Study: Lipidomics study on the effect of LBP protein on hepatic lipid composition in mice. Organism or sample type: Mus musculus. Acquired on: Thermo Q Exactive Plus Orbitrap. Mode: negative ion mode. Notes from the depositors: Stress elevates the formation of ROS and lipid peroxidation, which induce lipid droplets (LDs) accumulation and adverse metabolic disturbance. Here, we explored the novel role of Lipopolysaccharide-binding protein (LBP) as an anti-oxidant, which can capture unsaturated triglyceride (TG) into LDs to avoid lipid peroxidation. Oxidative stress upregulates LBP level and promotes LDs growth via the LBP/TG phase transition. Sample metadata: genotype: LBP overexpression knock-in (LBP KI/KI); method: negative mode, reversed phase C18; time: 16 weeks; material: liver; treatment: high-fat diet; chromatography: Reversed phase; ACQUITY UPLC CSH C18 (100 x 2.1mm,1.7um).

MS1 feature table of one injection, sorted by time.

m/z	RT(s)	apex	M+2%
214.992	1	4.7e4	-
214.988	2	4.3e4	-
494.614	2	4.3e4	-
242.949	5	3.5e4	-
602.788	6	3.7e4	-
295.189	6	3.6e4	-
700.799	8	3.7e4	-
215.067	8	3.6e4	-
708.823	9	3.7e4	-
268.751	13	5.0e4	-
404.843	16	3.7e4	-
604.807	19	3.7e4	-
349.873	19	3.7e4	-
505.798	23	3.5e4	-
656.820	24	4.8e4	-
317.158	24	3.5e4	-
214.953	25	4.7e4	-
492.614	25	4.5e4	-
786.774	27	5.3e4	-
796.796	27	4.5e4	-
492.829	28	4.5e4	-
510.878	28	4.3e4	-
577.865	28	3.9e4	-
298.909	31	4.8e4	-
628.870	32	4.4e4	-
790.778	32	3.8e4	-
264.871	32	3.5e4	-
768.787	32	3.5e4	-
392.893	33	4.3e4	-
301.545	33	4.2e4	-
534.884	33	3.7e4	-
324.252	33	3.5e4	-
214.949	35	4.6e4	-
734.764	39	5.0e4	-
307.854	40	4.2e4	-
398.910	40	3.7e4	-
770.795	40	3.7e4	-
317.878	40	3.6e4	-
232.922	42	6.3e4	-
215.024	42	4.4e4	-
